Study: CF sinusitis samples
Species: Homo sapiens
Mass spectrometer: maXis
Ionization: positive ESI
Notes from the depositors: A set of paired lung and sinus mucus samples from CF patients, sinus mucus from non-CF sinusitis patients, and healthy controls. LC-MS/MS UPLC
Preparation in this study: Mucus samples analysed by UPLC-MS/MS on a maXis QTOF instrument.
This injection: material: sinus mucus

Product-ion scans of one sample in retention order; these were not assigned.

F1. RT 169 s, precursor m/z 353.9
```
133.0 = 373
140.9 = 423
158.9 = 401
162.0 = 387
177.1 = 373
194.9 = 394
195.1 = 430
214.9 = 373
230.9 = 521
238.9 = 387
239.1 = 416
240.9 = 366
242.9 = 359
257.9 = 380
267.2 = 366
270.9 = 366
284.1 = 423
288.9 = 451
294.3 = 387
294.9 = 1000
297.9 = 394
298.9 = 437
303.2 = 373
306.9 = 416
306.9 = 507
307.0 = 430
312.9 = 373
319.9 = 359
```

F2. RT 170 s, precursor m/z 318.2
```
110.1 = 673
147.1 = 667
155.0 = 500
166.1 = 987
167.1 = 633
192.1 = 500
197.1 = 533
199.0 = 600
199.1 = 667
209.1 = 547
218.9 = 527
220.1 = 646
221.1 = 600
223.2 = 727
232.9 = 867
237.1 = 1000
241.1 = 487
251.2 = 773
256.9 = 487
261.9 = 493
266.6 = 487
270.4 = 480
276.9 = 493
276.9 = 480
278.9 = 580
279.9 = 620
290.9 = 460
299.4 = 473
```

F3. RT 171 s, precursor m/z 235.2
```
86.1 = 406
101.9 = 469
102.0 = 453
116.9 = 484
132.0 = 430
132.9 = 469
143.9 = 539
146.9 = 438
149.9 = 539
151.0 = 453
158.9 = 406
166.0 = 422
166.9 = 453
174.4 = 484
175.0 = 469
176.9 = 500
180.9 = 1000
182.9 = 453
185.0 = 523
198.9 = 594
200.9 = 453
205.9 = 430
206.9 = 414
210.1 = 438
213.9 = 852
216.9 = 805
218.9 = 633
234.9 = 656
```

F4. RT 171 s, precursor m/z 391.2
```
129.1 = 680
149.0 = 1000
157.1 = 875
173.1 = 641
215.1 = 508
244.1 = 570
274.9 = 961
276.9 = 727
292.7 = 555
295.4 = 617
299.4 = 531
304.9 = 852
308.6 = 578
312.9 = 750
314.2 = 602
317.9 = 516
318.2 = 508
321.9 = 516
329.9 = 906
332.8 = 523
333.4 = 617
335.9 = 523
336.4 = 586
348.9 = 508
349.7 = 531
355.9 = 539
368.9 = 656
372.9 = 531
```

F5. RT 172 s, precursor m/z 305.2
```
118.0 = 366
134.0 = 457
141.1 = 469
162.9 = 408
165.9 = 360
194.9 = 677
215.9 = 433
218.6 = 348
226.9 = 348
227.9 = 415
232.9 = 378
237.4 = 354
237.9 = 494
243.9 = 518
244.9 = 402
245.9 = 488
246.9 = 366
249.9 = 469
254.8 = 366
257.0 = 372
263.9 = 1000
270.9 = 378
271.3 = 463
277.9 = 354
280.9 = 402
286.9 = 439
303.2 = 366
305.2 = 628
```

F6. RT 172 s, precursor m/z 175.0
```
98.5 = 277
101.0 = 186
115.0 = 178
116.0 = 248
116.9 = 421
117.0 = 236
118.9 = 244
120.9 = 190
121.0 = 182
123.0 = 430
124.0 = 248
125.5 = 298
132.9 = 215
134.0 = 248
134.5 = 269
134.9 = 384
139.0 = 446
141.0 = 550
143.0 = 244
144.0 = 293
146.0 = 322
151.0 = 537
152.9 = 219
157.0 = 1000
159.0 = 488
160.0 = 207
167.0 = 207
175.0 = 673
```

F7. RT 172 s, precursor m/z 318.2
```
76.5 = 536
104.1 = 449
134.9 = 858
153.0 = 465
220.6 = 472
225.9 = 622
226.4 = 520
228.1 = 441
233.9 = 512
250.9 = 543
258.9 = 465
259.4 = 551
259.9 = 496
260.9 = 1000
261.4 = 567
263.9 = 465
269.9 = 543
270.9 = 527
276.9 = 488
279.9 = 740
280.1 = 488
289.5 = 504
299.2 = 472
299.9 = 504
300.9 = 567
302.9 = 457
308.9 = 536
312.9 = 488
```

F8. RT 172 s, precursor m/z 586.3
```
129.1 = 430
183.2 = 500
197.1 = 535
224.1 = 1000
253.1 = 412
273.2 = 509
339.1 = 412
351.2 = 570
440.1 = 614
441.3 = 447
462.8 = 412
463.8 = 518
467.3 = 675
467.4 = 579
472.3 = 509
480.8 = 509
489.6 = 421
489.8 = 474
492.8 = 465
493.1 = 649
498.3 = 526
510.8 = 465
526.2 = 430
529.5 = 482
536.0 = 430
537.8 = 421
583.7 = 465
586.3 = 509
```

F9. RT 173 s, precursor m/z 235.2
```
101.1 = 391
121.1 = 354
123.1 = 404
125.9 = 348
134.9 = 379
140.9 = 385
150.1 = 373
158.9 = 391
163.4 = 404
168.9 = 534
173.1 = 466
173.4 = 391
179.9 = 354
183.9 = 1000
184.5 = 354
185.0 = 373
187.0 = 460
191.9 = 484
194.4 = 404
196.9 = 397
198.6 = 503
198.9 = 621
200.9 = 683
201.9 = 391
213.9 = 385
216.9 = 472
224.0 = 354
234.9 = 528
```

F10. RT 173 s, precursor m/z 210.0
```
89.0 = 224
98.0 = 626
107.0 = 174
107.0 = 177
107.5 = 265
116.0 = 638
116.9 = 297
121.0 = 171
123.0 = 532
125.0 = 400
126.0 = 206
134.0 = 1000
134.5 = 174
134.9 = 312
136.9 = 191
141.0 = 259
143.0 = 362
146.0 = 179
151.0 = 265
153.0 = 332
159.0 = 647
164.0 = 206
173.0 = 185
177.0 = 503
194.5 = 174
194.9 = 538
199.1 = 177
204.9 = 174
```

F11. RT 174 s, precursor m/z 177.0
```
97.5 = 278
102.0 = 247
113.2 = 207
116.9 = 181
118.0 = 304
120.9 = 282
121.0 = 198
122.9 = 745
124.0 = 278
125.0 = 189
128.9 = 278
132.0 = 242
134.9 = 326
138.0 = 269
139.0 = 1000
140.0 = 211
140.0 = 269
141.0 = 220
151.0 = 273
152.9 = 308
157.0 = 458
157.7 = 185
158.0 = 427
159.0 = 903
168.9 = 229
169.0 = 203
175.0 = 445
177.0 = 797
```

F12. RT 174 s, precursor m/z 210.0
```
89.0 = 665
90.0 = 287
98.0 = 636
98.0 = 297
98.5 = 325
107.0 = 579
116.0 = 928
116.9 = 459
117.9 = 373
121.0 = 278
123.0 = 627
125.0 = 588
127.9 = 263
134.0 = 852
134.5 = 263
134.9 = 502
136.9 = 593
141.0 = 641
143.0 = 665
144.0 = 282
157.0 = 287
159.0 = 1000
163.5 = 316
164.0 = 278
173.0 = 311
177.0 = 617
194.9 = 321
208.0 = 311
```

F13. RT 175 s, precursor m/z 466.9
```
129.1 = 563
233.9 = 521
247.0 = 605
270.9 = 647
284.4 = 681
288.9 = 496
294.9 = 496
310.9 = 866
310.9 = 496
328.9 = 538
329.9 = 555
333.2 = 563
336.9 = 546
340.0 = 639
346.9 = 529
352.9 = 748
357.2 = 555
358.8 = 529
363.9 = 504
366.2 = 555
368.9 = 874
370.9 = 1000
376.2 = 571
379.1 = 521
389.2 = 580
389.9 = 521
409.2 = 521
440.2 = 555
```

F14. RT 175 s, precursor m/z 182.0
```
98.0 = 252
98.0 = 234
101.0 = 221
102.0 = 383
107.0 = 311
116.0 = 306
117.5 = 221
120.0 = 234
121.0 = 266
121.0 = 225
122.9 = 297
123.1 = 225
125.0 = 590
132.0 = 288
134.0 = 1000
134.9 = 243
139.0 = 221
141.0 = 469
141.1 = 216
143.0 = 279
151.0 = 482
153.0 = 604
153.9 = 225
157.0 = 387
159.0 = 496
161.7 = 356
163.1 = 239
177.0 = 446
```

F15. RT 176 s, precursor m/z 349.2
```
122.1 = 377
137.0 = 349
169.1 = 434
179.1 = 474
189.6 = 480
204.9 = 440
214.0 = 366
220.4 = 343
221.0 = 343
223.9 = 371
225.9 = 343
231.9 = 446
239.9 = 389
245.9 = 377
246.9 = 377
253.4 = 360
255.4 = 394
260.9 = 423
272.8 = 394
280.4 = 377
280.9 = 440
285.9 = 400
295.9 = 349
296.9 = 411
299.9 = 646
320.9 = 457
331.1 = 394
349.2 = 1000
```

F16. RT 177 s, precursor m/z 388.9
```
122.1 = 460
131.0 = 516
138.5 = 524
149.0 = 571
153.0 = 532
174.0 = 524
200.0 = 476
218.4 = 508
232.9 = 452
245.9 = 857
248.2 = 603
254.9 = 865
268.9 = 571
275.9 = 468
283.4 = 571
290.9 = 476
296.5 = 627
299.9 = 571
300.4 = 540
306.9 = 548
310.2 = 452
313.1 = 500
328.9 = 595
329.9 = 500
332.9 = 532
339.9 = 492
368.9 = 468
370.9 = 1000
```

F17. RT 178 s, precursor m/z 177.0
```
57.2 = 274
102.0 = 396
112.0 = 218
116.0 = 310
116.9 = 559
117.9 = 335
120.9 = 355
122.0 = 284
123.0 = 568
124.0 = 198
134.9 = 502
136.1 = 254
139.0 = 421
141.0 = 1000
141.0 = 264
142.0 = 244
151.0 = 294
153.0 = 325
154.0 = 315
154.1 = 228
156.0 = 289
157.0 = 812
158.0 = 203
159.0 = 239
160.0 = 284
175.0 = 579
175.4 = 193
177.0 = 706
```

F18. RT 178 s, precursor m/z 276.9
```
102.0 = 469
121.0 = 390
127.5 = 390
134.9 = 893
148.6 = 362
153.0 = 1000
161.9 = 373
162.9 = 978
168.4 = 401
171.0 = 554
173.0 = 412
174.9 = 339
175.4 = 356
184.9 = 333
195.9 = 322
200.9 = 469
208.9 = 390
213.0 = 356
218.9 = 384
219.9 = 350
221.9 = 396
222.9 = 367
232.9 = 322
240.9 = 322
242.4 = 333
258.4 = 384
261.4 = 435
269.9 = 367
```

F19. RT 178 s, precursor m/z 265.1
```
99.0 = 56
99.0 = 63
134.9 = 56
144.5 = 78
145.1 = 60
149.6 = 65
164.9 = 57
166.0 = 56
168.1 = 61
171.0 = 66
171.5 = 53
191.9 = 54
194.0 = 62
194.9 = 68
195.1 = 1000
196.1 = 118
199.9 = 57
204.9 = 71
205.9 = 66
206.9 = 71
218.9 = 59
228.9 = 57
229.9 = 57
231.9 = 75
235.0 = 84
237.0 = 62
239.9 = 64
246.9 = 55
```

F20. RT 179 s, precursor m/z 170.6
```
89.0 = 340
98.0 = 223
106.5 = 288
112.0 = 340
113.0 = 274
113.9 = 246
114.1 = 233
116.0 = 279
116.9 = 312
122.0 = 233
123.0 = 251
123.0 = 260
124.0 = 312
126.0 = 209
132.0 = 233
134.0 = 791
134.9 = 386
135.9 = 256
137.9 = 251
138.0 = 330
139.0 = 214
143.0 = 1000
147.0 = 265
153.0 = 744
153.0 = 246
156.0 = 242
167.0 = 307
171.0 = 312
```

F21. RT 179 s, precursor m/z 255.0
```
109.0 = 335
126.1 = 374
156.4 = 419
158.9 = 318
160.4 = 324
166.9 = 335
178.4 = 380
180.9 = 335
185.9 = 385
194.9 = 525
194.9 = 581
195.4 = 357
196.9 = 452
197.0 = 346
198.9 = 335
199.5 = 441
203.9 = 352
212.9 = 441
230.9 = 369
231.9 = 385
234.9 = 1000
235.9 = 430
237.0 = 782
239.4 = 385
239.9 = 330
242.9 = 357
248.9 = 408
249.4 = 425
```

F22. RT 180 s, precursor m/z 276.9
```
98.0 = 316
116.9 = 774
134.0 = 332
134.9 = 563
153.0 = 642
160.9 = 374
161.0 = 495
169.1 = 353
171.0 = 526
175.9 = 347
177.9 = 316
181.0 = 626
182.5 = 447
194.9 = 1000
207.9 = 400
211.8 = 321
212.9 = 326
212.9 = 374
213.9 = 811
216.4 = 374
225.9 = 321
230.9 = 400
231.9 = 358
235.0 = 432
235.9 = 347
236.0 = 311
237.9 = 342
239.9 = 353
```

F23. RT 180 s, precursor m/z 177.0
```
91.0 = 525
101.9 = 392
109.1 = 450
110.1 = 408
113.0 = 567
116.0 = 767
116.9 = 1000
120.9 = 408
122.9 = 375
122.9 = 483
129.5 = 550
132.9 = 408
134.9 = 433
138.9 = 525
139.9 = 575
141.7 = 383
147.0 = 433
151.0 = 525
155.0 = 408
156.5 = 467
157.0 = 792
159.0 = 467
162.0 = 717
165.0 = 442
165.0 = 558
166.0 = 525
175.0 = 950
177.0 = 525
```

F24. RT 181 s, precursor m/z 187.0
```
48.8 = 496
98.0 = 643
101.0 = 416
102.0 = 409
116.0 = 431
116.9 = 467
117.0 = 431
118.0 = 474
118.9 = 431
119.4 = 482
122.0 = 401
125.0 = 562
125.5 = 438
125.9 = 518
134.0 = 453
134.5 = 460
134.9 = 394
136.0 = 1000
141.0 = 621
144.0 = 489
146.0 = 387
146.5 = 416
151.0 = 496
168.9 = 401
169.0 = 438
173.0 = 423
175.0 = 438
187.0 = 482
```

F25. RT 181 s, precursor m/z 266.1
```
103.1 = 169
116.9 = 191
117.1 = 166
121.9 = 229
128.9 = 155
134.9 = 253
152.9 = 161
167.1 = 193
168.9 = 210
177.4 = 155
195.1 = 1000
196.1 = 202
197.0 = 169
200.9 = 153
201.0 = 147
201.9 = 139
202.9 = 185
204.9 = 155
205.0 = 150
213.4 = 142
218.9 = 169
222.4 = 150
230.9 = 185
231.4 = 158
237.9 = 183
239.0 = 150
240.4 = 218
255.9 = 193
```

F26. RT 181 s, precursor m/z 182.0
```
98.0 = 317
101.9 = 228
105.0 = 350
107.0 = 378
114.0 = 194
116.0 = 294
116.9 = 561
117.0 = 189
119.9 = 211
123.0 = 400
125.0 = 622
134.0 = 1000
134.9 = 206
137.0 = 283
138.0 = 244
139.0 = 289
141.0 = 239
142.0 = 206
143.0 = 294
143.0 = 567
157.9 = 406
159.0 = 317
164.0 = 256
168.9 = 328
169.9 = 272
171.0 = 311
172.0 = 183
177.0 = 367
```

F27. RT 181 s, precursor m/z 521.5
```
151.0 = 471
197.0 = 486
285.2 = 486
342.1 = 457
351.9 = 449
376.2 = 435
376.9 = 580
386.8 = 558
392.9 = 435
394.9 = 427
395.5 = 790
396.0 = 427
405.9 = 449
413.2 = 442
415.2 = 543
424.5 = 471
426.9 = 551
435.8 = 500
437.8 = 457
452.0 = 478
453.5 = 522
454.5 = 572
458.9 = 551
480.5 = 543
484.7 = 536
498.5 = 898
502.8 = 449
507.5 = 1000
```

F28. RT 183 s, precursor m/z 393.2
```
101.1 = 71
136.1 = 189
149.0 = 75
162.6 = 75
171.1 = 75
230.9 = 78
241.6 = 81
250.1 = 73
263.9 = 79
264.9 = 75
265.5 = 73
279.6 = 80
282.1 = 73
290.9 = 94
291.4 = 75
298.2 = 76
299.9 = 88
300.8 = 75
314.4 = 90
317.9 = 85
318.8 = 75
321.0 = 79
330.9 = 78
338.4 = 79
339.9 = 85
340.4 = 83
378.9 = 75
393.2 = 1000
```

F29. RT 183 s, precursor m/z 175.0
```
98.0 = 356
99.0 = 737
112.0 = 392
116.9 = 412
117.0 = 211
118.9 = 330
119.1 = 289
120.9 = 268
121.0 = 237
123.0 = 737
125.0 = 283
130.1 = 268
134.0 = 320
134.9 = 686
135.5 = 387
139.0 = 830
139.0 = 278
141.0 = 711
141.0 = 232
142.0 = 258
154.5 = 299
157.0 = 1000
158.0 = 304
159.0 = 608
160.9 = 283
161.0 = 227
173.0 = 273
175.0 = 871
```

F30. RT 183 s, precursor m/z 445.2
```
94.1 = 521
129.1 = 777
185.1 = 488
185.2 = 570
190.6 = 554
212.1 = 1000
214.9 = 496
227.2 = 604
264.2 = 488
280.4 = 521
284.1 = 562
285.1 = 488
319.4 = 496
320.4 = 554
323.7 = 604
349.6 = 512
356.6 = 678
376.1 = 496
376.9 = 496
386.9 = 645
393.5 = 529
397.2 = 579
398.2 = 512
404.9 = 537
414.8 = 512
433.9 = 537
437.2 = 504
437.8 = 545
```

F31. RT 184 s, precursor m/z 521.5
```
112.1 = 405
129.1 = 330
156.1 = 353
275.1 = 387
337.9 = 422
355.7 = 468
369.0 = 358
386.5 = 451
387.9 = 341
395.5 = 890
404.5 = 445
418.9 = 318
424.8 = 318
448.8 = 330
451.5 = 439
452.5 = 364
457.7 = 335
460.5 = 335
461.5 = 416
462.9 = 347
480.5 = 405
482.1 = 376
492.1 = 434
494.2 = 330
498.5 = 1000
499.5 = 324
507.5 = 416
508.0 = 393
```

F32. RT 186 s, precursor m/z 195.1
```
108.9 = 404
116.9 = 587
117.0 = 440
117.9 = 578
127.0 = 523
128.5 = 670
134.9 = 1000
139.0 = 468
139.0 = 578
144.0 = 404
147.0 = 431
152.0 = 642
153.0 = 615
153.9 = 431
155.0 = 431
155.9 = 504
157.0 = 679
158.0 = 495
159.0 = 504
160.6 = 725
165.9 = 550
170.0 = 560
175.0 = 440
177.0 = 468
179.0 = 605
193.0 = 734
194.9 = 440
195.1 = 569
```

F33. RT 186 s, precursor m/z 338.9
```
129.1 = 552
130.1 = 472
145.1 = 536
175.1 = 544
183.1 = 488
203.0 = 472
203.9 = 552
213.9 = 496
221.9 = 552
228.9 = 504
234.9 = 512
258.9 = 1000
260.9 = 648
261.9 = 568
270.4 = 672
271.1 = 512
281.9 = 704
284.9 = 528
291.4 = 488
292.9 = 480
293.9 = 552
294.9 = 472
298.9 = 480
299.9 = 464
303.4 = 488
307.4 = 560
316.9 = 480
323.9 = 464
```

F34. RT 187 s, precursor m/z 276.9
```
100.9 = 242
102.0 = 242
116.9 = 337
134.9 = 396
136.9 = 216
147.1 = 209
153.0 = 1000
162.9 = 220
165.9 = 216
171.0 = 406
181.0 = 245
183.9 = 245
184.9 = 209
191.9 = 231
192.4 = 315
198.9 = 359
204.9 = 216
212.9 = 432
215.9 = 260
222.4 = 223
235.0 = 348
242.9 = 205
243.0 = 212
243.9 = 282
248.9 = 264
249.9 = 304
255.0 = 289
275.2 = 220
```

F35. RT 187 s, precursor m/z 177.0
```
92.9 = 324
108.0 = 324
116.9 = 303
117.0 = 352
117.9 = 345
121.0 = 407
122.9 = 627
124.0 = 372
127.9 = 476
128.0 = 483
132.0 = 372
132.1 = 310
134.9 = 766
139.0 = 393
139.0 = 497
141.0 = 697
149.0 = 310
151.0 = 469
153.0 = 283
156.0 = 345
156.5 = 324
157.0 = 731
158.0 = 386
159.0 = 441
165.0 = 414
167.0 = 297
175.0 = 1000
177.0 = 697
```

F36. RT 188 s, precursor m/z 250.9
```
93.0 = 275
98.0 = 262
142.0 = 288
146.0 = 249
153.0 = 421
155.9 = 301
156.0 = 271
163.4 = 296
164.9 = 339
173.9 = 288
174.9 = 288
182.9 = 301
183.5 = 262
190.9 = 258
191.4 = 283
191.9 = 515
192.9 = 253
193.9 = 266
194.9 = 283
198.9 = 262
198.9 = 455
200.9 = 245
203.9 = 262
213.4 = 258
216.9 = 1000
218.4 = 258
230.9 = 253
230.9 = 352
```

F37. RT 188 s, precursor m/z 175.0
```
101.0 = 119
116.0 = 117
116.5 = 121
116.9 = 339
120.9 = 106
122.9 = 108
134.0 = 114
134.6 = 117
134.9 = 208
135.9 = 117
136.0 = 131
137.0 = 153
138.9 = 428
139.0 = 114
140.0 = 159
141.0 = 299
143.1 = 93
143.5 = 129
146.5 = 161
151.0 = 91
153.0 = 138
154.0 = 100
157.0 = 193
158.0 = 104
159.0 = 114
171.0 = 106
173.0 = 95
175.0 = 1000
```

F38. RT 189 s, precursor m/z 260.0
```
98.0 = 286
98.0 = 278
116.0 = 247
125.0 = 329
130.9 = 224
134.0 = 231
143.0 = 239
153.0 = 227
164.0 = 318
173.1 = 239
176.9 = 227
179.0 = 239
182.9 = 224
184.5 = 239
194.9 = 271
200.9 = 921
201.9 = 224
210.9 = 443
216.9 = 475
218.9 = 396
221.9 = 239
228.9 = 227
234.9 = 286
237.0 = 1000
238.0 = 251
238.9 = 427
254.9 = 235
255.0 = 365
```

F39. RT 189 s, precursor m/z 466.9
```
217.1 = 368
234.9 = 362
272.9 = 339
273.0 = 379
280.1 = 374
294.1 = 345
299.4 = 471
304.4 = 333
316.8 = 856
325.2 = 333
334.9 = 385
348.1 = 345
350.9 = 856
352.0 = 362
352.9 = 1000
359.3 = 408
362.0 = 396
364.9 = 408
370.9 = 649
372.9 = 345
387.0 = 339
388.9 = 379
392.4 = 379
397.8 = 402
398.8 = 391
407.4 = 379
410.9 = 339
448.3 = 351
```

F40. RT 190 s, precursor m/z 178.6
```
96.0 = 527
102.0 = 692
103.1 = 301
110.0 = 281
116.9 = 1000
118.9 = 390
119.1 = 377
120.1 = 404
121.0 = 349
122.0 = 377
122.9 = 384
124.0 = 301
130.0 = 459
134.0 = 431
134.9 = 452
138.0 = 349
139.0 = 336
141.0 = 760
145.0 = 288
151.0 = 479
153.0 = 253
153.0 = 329
157.0 = 370
158.0 = 384
175.0 = 473
176.9 = 349
177.0 = 808
178.9 = 418
```

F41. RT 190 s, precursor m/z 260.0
```
89.0 = 221
98.0 = 279
102.0 = 225
116.9 = 349
125.0 = 291
125.5 = 240
134.9 = 469
135.0 = 244
143.0 = 256
144.0 = 264
166.9 = 260
170.9 = 236
183.0 = 244
198.9 = 326
200.9 = 636
201.9 = 740
212.9 = 240
217.0 = 256
217.4 = 267
222.9 = 267
225.9 = 229
226.6 = 267
230.9 = 229
232.9 = 248
234.9 = 295
235.9 = 244
236.9 = 1000
252.9 = 236
```

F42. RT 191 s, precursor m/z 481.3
```
131.1 = 73
146.1 = 75
169.1 = 75
186.1 = 69
211.1 = 70
260.1 = 91
264.7 = 74
271.1 = 82
281.9 = 105
283.2 = 70
296.1 = 82
314.6 = 94
320.3 = 82
330.9 = 70
350.9 = 95
356.9 = 93
357.9 = 104
360.4 = 91
386.8 = 85
392.5 = 79
392.9 = 85
402.8 = 77
422.4 = 71
430.8 = 79
430.9 = 79
463.3 = 98
472.7 = 91
481.3 = 1000
```

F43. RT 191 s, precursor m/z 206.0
```
101.9 = 492
116.9 = 542
125.1 = 450
130.5 = 483
133.9 = 650
139.0 = 958
143.0 = 442
143.5 = 492
143.9 = 525
144.0 = 483
147.0 = 467
148.0 = 408
155.5 = 558
157.4 = 433
160.9 = 517
161.9 = 600
165.0 = 625
166.9 = 583
174.0 = 392
174.1 = 408
175.0 = 492
178.4 = 458
178.9 = 475
183.0 = 1000
184.0 = 475
193.0 = 408
194.9 = 392
200.9 = 433
```

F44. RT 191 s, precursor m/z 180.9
```
89.0 = 694
91.1 = 639
98.0 = 398
98.4 = 204
100.9 = 491
102.0 = 519
103.0 = 519
114.0 = 472
116.9 = 491
117.0 = 213
121.0 = 593
122.9 = 574
123.9 = 454
124.0 = 361
126.3 = 130
131.0 = 463
134.9 = 509
139.0 = 685
141.0 = 889
143.0 = 380
151.0 = 472
153.0 = 879
157.0 = 621
159.0 = 1000
169.0 = 426
171.0 = 380
177.0 = 1000
179.0 = 324
```

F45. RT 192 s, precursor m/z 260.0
```
102.0 = 229
107.0 = 247
116.0 = 286
134.0 = 295
134.9 = 353
135.0 = 291
194.9 = 410
198.9 = 546
199.9 = 225
200.0 = 247
200.9 = 1000
206.9 = 304
208.0 = 251
210.9 = 234
213.4 = 313
217.9 = 220
218.9 = 872
219.9 = 269
223.0 = 273
223.9 = 286
234.9 = 432
236.0 = 291
236.9 = 824
237.9 = 304
241.4 = 300
252.9 = 234
254.9 = 238
255.0 = 467
```

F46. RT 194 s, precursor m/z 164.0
```
89.0 = 346
98.0 = 654
104.9 = 246
107.0 = 370
107.1 = 237
112.0 = 294
116.0 = 265
116.9 = 768
122.0 = 232
122.9 = 455
123.0 = 303
125.0 = 635
127.9 = 223
134.0 = 1000
134.1 = 313
134.9 = 232
135.1 = 256
140.0 = 294
143.0 = 355
143.5 = 379
146.1 = 228
148.1 = 213
150.9 = 256
153.0 = 190
155.0 = 232
157.0 = 261
160.9 = 228
164.0 = 270
```

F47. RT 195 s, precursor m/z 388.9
```
129.1 = 428
178.1 = 490
195.1 = 453
234.7 = 421
260.9 = 409
269.9 = 440
274.9 = 509
275.9 = 384
279.2 = 535
290.1 = 409
290.9 = 440
291.4 = 660
294.9 = 1000
299.9 = 396
301.9 = 428
303.4 = 390
306.9 = 415
309.9 = 403
311.9 = 421
314.8 = 403
319.9 = 390
329.2 = 377
337.9 = 384
344.9 = 403
346.1 = 403
350.9 = 547
354.9 = 673
370.9 = 522
```

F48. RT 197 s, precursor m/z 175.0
```
45.4 = 49
88.9 = 165
89.0 = 199
109.0 = 259
110.5 = 278
116.9 = 376
121.0 = 395
122.9 = 350
123.9 = 173
126.0 = 192
131.1 = 195
132.1 = 117
134.0 = 214
134.9 = 207
139.0 = 910
140.0 = 226
141.0 = 571
143.0 = 259
151.0 = 195
157.0 = 1000
158.0 = 500
159.0 = 199
165.0 = 248
169.0 = 124
171.0 = 199
175.0 = 564
175.2 = 30
```

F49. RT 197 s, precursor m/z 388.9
```
149.0 = 1000
212.0 = 419
216.4 = 401
255.9 = 383
257.9 = 449
266.9 = 401
269.9 = 461
273.9 = 383
276.9 = 437
277.9 = 443
285.1 = 365
287.5 = 461
290.9 = 383
290.9 = 341
291.9 = 485
297.9 = 407
300.4 = 371
308.9 = 395
309.4 = 389
323.9 = 479
329.9 = 365
330.9 = 365
333.4 = 347
336.6 = 419
338.8 = 407
342.9 = 395
350.9 = 425
370.4 = 353
```

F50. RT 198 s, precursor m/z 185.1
```
89.0 = 590
98.0 = 391
99.0 = 312
107.0 = 914
109.0 = 227
109.1 = 285
110.0 = 277
116.0 = 918
116.9 = 328
117.0 = 230
120.0 = 285
120.9 = 246
122.0 = 234
125.0 = 477
126.0 = 367
126.1 = 219
127.0 = 242
128.9 = 238
132.9 = 223
134.0 = 1000
134.9 = 219
141.0 = 270
143.0 = 840
143.5 = 238
144.0 = 223
144.0 = 266
169.9 = 258
173.0 = 242
```

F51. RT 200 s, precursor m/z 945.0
```
109.0 = 265
138.1 = 414
145.0 = 302
186.1 = 271
204.1 = 321
227.1 = 235
274.1 = 358
283.1 = 271
355.2 = 247
366.1 = 364
423.1 = 296
471.2 = 284
472.2 = 364
599.3 = 346
601.8 = 241
625.2 = 222
645.0 = 259
671.8 = 290
734.1 = 389
753.0 = 259
769.6 = 259
828.6 = 216
835.6 = 414
842.6 = 278
862.7 = 284
905.8 = 352
911.2 = 235
945.0 = 1000
```
